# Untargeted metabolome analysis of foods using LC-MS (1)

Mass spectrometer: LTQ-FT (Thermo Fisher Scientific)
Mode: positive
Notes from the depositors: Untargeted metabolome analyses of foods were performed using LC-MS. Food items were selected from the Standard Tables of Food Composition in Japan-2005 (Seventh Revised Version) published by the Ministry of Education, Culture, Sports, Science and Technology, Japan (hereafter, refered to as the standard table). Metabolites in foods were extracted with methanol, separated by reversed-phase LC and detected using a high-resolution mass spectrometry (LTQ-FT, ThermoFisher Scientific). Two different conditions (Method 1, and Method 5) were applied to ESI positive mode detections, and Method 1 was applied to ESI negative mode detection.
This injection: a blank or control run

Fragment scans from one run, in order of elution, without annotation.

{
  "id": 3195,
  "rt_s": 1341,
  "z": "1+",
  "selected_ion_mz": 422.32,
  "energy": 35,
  "ions": [[391.32,100],[408.45,23],[347.48,16],[384.12,16],[330.15,13],[124.82,11]]
}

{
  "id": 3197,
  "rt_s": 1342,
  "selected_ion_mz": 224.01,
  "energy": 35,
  "ions": [[207.20,100],[182.89,90],[192.60,17],[152.99,15],[181.14,12],[178.45,7],[200.83,5],[136.23,3]]
}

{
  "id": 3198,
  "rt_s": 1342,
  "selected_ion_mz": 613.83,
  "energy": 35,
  "ions": [[595.68,100]]
}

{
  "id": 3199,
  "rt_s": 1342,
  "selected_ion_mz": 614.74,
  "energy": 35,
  "ions": [[570.40,100],[559.91,75],[544.89,55],[594.27,43],[501.14,16],[413.43,11]]
}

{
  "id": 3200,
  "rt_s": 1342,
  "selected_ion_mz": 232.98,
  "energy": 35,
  "ions": [[191.88,100],[209.91,22],[217.97,19],[191.20,18],[215.31,3]]
}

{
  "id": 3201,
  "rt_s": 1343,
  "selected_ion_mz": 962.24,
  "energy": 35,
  "ions": [[925.80,100]]
}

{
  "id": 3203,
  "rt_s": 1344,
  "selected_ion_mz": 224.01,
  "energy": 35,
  "ions": [[182.85,100],[166.94,77],[206.95,73],[208.23,34],[203.10,30]]
}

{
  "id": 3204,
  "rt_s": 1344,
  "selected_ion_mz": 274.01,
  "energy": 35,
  "ions": [[232.27,100],[230.29,59],[272.08,56]]
}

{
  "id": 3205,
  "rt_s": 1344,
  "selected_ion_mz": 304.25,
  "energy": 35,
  "ions": [[287.03,100],[284.09,70],[286.08,57],[263.72,27],[258.85,26],[280.87,26],[111.21,25],[168.97,21],[262.63,11]]
}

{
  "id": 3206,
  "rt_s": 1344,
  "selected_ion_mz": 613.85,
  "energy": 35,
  "ions": [[223.64,100]]
}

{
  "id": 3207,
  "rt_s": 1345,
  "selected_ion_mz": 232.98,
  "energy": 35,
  "ions": [[191.87,100],[209.77,17],[217.96,10],[214.84,2]]
}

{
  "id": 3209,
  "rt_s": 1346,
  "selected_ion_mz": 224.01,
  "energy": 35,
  "ions": [[183.05,100],[207.10,95],[200.89,56],[197.12,29],[178.04,24],[182.05,14],[203.94,12]]
}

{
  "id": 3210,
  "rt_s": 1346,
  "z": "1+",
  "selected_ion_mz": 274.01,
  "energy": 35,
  "ions": [[255.85,100],[172.20,61],[255.16,41],[243.03,40],[229.32,25]]
}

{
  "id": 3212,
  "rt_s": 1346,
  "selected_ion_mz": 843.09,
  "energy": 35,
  "ions": [[714.39,100]]
}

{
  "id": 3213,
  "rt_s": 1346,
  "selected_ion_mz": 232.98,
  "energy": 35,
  "ions": [[191.90,100],[209.68,10],[217.25,3],[218.03,3],[194.73,1],[215.19,1],[223.67,1]]
}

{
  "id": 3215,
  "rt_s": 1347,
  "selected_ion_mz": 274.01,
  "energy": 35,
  "ions": [[183.04,100],[229.00,60],[168.16,34],[257.06,22],[252.97,21],[163.11,19],[232.88,11]]
}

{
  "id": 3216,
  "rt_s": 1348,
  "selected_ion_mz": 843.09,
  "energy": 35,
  "ions": [[309.76,100]]
}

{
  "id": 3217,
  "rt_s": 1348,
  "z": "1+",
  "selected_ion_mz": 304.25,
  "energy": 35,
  "ions": [[286.25,100],[262.68,94],[258.86,77],[263.78,73],[286.96,59],[282.08,31],[176.02,13]]
}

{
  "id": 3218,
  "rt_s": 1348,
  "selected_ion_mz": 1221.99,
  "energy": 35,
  "ions": [[1222.27,100],[1089.94,74],[1091.18,54],[1195.55,46],[766.02,25],[991.23,25],[990.28,21],[878.08,16],[907.88,16],[978.22,16],[1166.89,13],[984.28,13],[655.03,12],[1084.56,9],[666.09,9],[908.82,8],[1108.10,7],[879.14,6],[890.06,6],[779.03,5],[555.04,3]]
}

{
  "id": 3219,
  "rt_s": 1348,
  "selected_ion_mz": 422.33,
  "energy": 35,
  "ions": [[391.46,100],[360.71,44]]
}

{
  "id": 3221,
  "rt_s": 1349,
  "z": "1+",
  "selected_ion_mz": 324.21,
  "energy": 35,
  "ions": [[268.19,100],[212.08,4],[300.96,2]]
}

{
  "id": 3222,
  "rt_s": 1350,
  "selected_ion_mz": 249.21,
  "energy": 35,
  "ions": [[172.74,100],[114.83,27],[175.00,13],[100.82,12],[221.36,8],[230.53,6],[161.13,6],[191.12,5],[204.90,4],[208.03,4],[209.05,4],[173.36,3],[231.27,3],[96.89,3],[193.30,2]]
}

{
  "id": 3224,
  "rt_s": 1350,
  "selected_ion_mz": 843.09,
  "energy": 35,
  "ions": [[825.06,100],[315.38,73]]
}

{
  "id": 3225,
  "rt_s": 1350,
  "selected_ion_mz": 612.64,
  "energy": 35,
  "ions": [[438.12,100]]
}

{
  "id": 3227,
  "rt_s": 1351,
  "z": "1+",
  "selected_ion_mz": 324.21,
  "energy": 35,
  "ions": [[268.13,100],[212.03,3],[279.21,2]]
}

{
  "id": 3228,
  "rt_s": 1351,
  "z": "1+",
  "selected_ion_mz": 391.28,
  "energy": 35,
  "ions": [[167.13,100],[249.84,94],[356.92,89],[167.97,84],[261.01,72],[261.65,66],[280.14,31],[259.19,26],[279.01,18]]
}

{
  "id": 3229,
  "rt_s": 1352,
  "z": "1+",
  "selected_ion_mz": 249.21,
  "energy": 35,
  "ions": [[173.02,100],[114.95,32],[228.53,18],[175.03,17],[176.14,11],[132.95,7],[230.64,4],[161.00,3],[137.00,3]]
}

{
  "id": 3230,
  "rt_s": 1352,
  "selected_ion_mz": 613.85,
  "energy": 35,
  "ions": [[526.08,100],[575.97,41]]
}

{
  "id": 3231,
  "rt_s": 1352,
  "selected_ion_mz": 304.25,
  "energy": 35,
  "ions": [[285.91,100],[276.74,95],[286.96,90],[168.97,61],[264.02,46],[283.99,41],[280.92,25],[262.88,19]]
}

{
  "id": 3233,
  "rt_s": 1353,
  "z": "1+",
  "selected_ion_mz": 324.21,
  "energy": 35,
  "ions": [[268.22,100],[212.24,2]]
}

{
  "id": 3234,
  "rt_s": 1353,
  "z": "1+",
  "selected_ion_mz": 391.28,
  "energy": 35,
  "ions": [[279.60,100],[167.93,84],[149.30,71],[261.23,41],[149.97,28]]
}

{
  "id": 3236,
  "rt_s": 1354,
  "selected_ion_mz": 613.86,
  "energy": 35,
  "ions": [[316.26,100],[545.63,100]]
}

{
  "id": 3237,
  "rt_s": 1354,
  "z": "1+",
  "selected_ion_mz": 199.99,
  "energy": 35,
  "ions": [[158.88,100],[179.28,8],[110.91,7],[177.07,4],[122.04,3],[68.21,3],[163.71,2],[84.09,2],[67.04,2],[109.15,2],[82.99,2],[95.11,2],[181.85,2],[98.12,2],[97.16,1],[106.96,1],[112.52,1]]
}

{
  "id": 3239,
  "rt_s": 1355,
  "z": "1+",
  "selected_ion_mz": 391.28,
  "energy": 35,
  "ions": [[279.97,100],[260.38,85],[168.38,70]]
}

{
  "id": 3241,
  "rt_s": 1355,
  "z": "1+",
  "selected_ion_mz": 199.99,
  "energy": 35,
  "ions": [[158.98,100],[129.37,30]]
}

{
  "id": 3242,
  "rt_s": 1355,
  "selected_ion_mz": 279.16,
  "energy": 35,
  "ions": [[204.90,100],[149.08,34],[261.20,12],[237.71,11],[255.92,9],[167.06,9],[110.81,5],[175.39,5],[133.09,4]]
}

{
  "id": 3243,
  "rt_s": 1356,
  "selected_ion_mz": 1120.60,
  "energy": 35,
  "ions": [[969.02,100],[633.51,72]]
}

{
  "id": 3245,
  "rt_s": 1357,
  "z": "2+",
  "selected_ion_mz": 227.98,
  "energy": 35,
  "ions": [[186.90,100],[170.11,5],[210.11,4]]
}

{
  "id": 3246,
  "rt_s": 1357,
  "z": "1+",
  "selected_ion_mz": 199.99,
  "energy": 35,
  "ions": [[158.93,100],[164.20,14],[70.98,6],[182.16,6],[125.16,5],[169.25,5],[106.90,2],[177.04,2],[94.00,2],[181.32,1]]
}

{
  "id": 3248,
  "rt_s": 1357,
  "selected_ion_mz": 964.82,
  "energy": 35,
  "ions": [[911.10,100],[719.91,62],[947.03,25]]
}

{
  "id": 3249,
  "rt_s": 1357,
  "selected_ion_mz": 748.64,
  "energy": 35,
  "ions": [[690.51,100]]
}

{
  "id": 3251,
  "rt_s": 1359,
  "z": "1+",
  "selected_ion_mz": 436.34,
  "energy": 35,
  "ions": [[390.98,100],[418.09,20],[215.07,10],[405.30,5],[143.32,4]]
}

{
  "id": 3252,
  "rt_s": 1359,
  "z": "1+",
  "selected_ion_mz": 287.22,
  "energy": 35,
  "ions": [[245.79,100],[247.06,92],[240.96,91],[198.91,36],[202.86,18]]
}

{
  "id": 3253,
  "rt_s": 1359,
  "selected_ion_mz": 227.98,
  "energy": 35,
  "ions": [[186.96,100],[74.64,4]]
}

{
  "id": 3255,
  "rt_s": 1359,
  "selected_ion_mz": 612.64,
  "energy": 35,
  "ions": [[605.61,100],[550.18,46]]
}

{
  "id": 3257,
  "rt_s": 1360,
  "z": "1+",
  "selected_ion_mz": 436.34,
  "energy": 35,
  "ions": [[391.20,100],[281.55,15],[418.98,15]]
}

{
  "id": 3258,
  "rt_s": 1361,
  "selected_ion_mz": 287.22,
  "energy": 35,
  "ions": [[176.98,100],[129.13,78],[182.96,66],[245.72,60]]
}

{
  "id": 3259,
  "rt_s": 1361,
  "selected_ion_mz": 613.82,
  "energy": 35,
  "ions": [[549.93,100]]
}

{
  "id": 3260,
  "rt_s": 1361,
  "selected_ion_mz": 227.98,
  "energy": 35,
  "ions": [[186.94,100],[191.38,13],[115.98,7],[87.01,5]]
}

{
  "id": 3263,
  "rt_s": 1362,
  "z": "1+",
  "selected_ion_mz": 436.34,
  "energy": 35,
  "ions": [[391.01,100],[334.03,2]]
}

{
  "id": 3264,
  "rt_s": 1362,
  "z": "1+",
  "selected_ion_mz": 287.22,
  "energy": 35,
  "ions": [[125.16,100],[161.43,89],[250.26,50],[245.65,44],[189.06,21]]
}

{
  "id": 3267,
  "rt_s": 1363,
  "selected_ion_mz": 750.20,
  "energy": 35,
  "ions": [[731.68,100],[567.91,79]]
}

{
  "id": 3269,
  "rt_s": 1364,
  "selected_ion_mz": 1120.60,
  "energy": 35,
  "ions": [[461.08,100],[540.61,76]]
}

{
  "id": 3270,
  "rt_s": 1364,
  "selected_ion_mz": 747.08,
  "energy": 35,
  "ions": [[232.37,100]]
}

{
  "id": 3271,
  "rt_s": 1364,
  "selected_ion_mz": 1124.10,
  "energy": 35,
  "ions": [[669.06,100]]
}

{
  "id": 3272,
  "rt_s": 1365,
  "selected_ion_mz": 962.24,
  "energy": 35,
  "ions": [[610.53,100]]
}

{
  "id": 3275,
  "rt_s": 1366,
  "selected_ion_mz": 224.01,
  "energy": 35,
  "ions": [[182.91,100],[207.09,77],[151.67,13],[69.15,10],[203.37,10]]
}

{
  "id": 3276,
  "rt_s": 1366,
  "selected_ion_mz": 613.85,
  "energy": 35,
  "ions": [[568.41,100],[559.94,50]]
}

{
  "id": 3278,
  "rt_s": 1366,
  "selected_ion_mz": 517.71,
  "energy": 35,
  "ions": [[283.62,100]]
}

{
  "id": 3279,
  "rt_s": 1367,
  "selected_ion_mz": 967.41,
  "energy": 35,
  "ions": [[886.21,100],[346.28,20],[820.86,17],[553.64,13]]
}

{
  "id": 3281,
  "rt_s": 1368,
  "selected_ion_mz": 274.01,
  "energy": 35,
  "ions": [[217.04,100]]
}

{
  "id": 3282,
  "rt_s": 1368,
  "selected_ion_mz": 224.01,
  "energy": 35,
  "ions": [[182.91,100],[206.88,33],[208.19,10],[188.08,8],[209.91,7],[202.82,7]]
}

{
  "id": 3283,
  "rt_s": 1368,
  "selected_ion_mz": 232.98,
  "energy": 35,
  "ions": [[191.84,100],[209.86,14],[217.97,9],[194.87,3],[221.95,2],[186.99,1]]
}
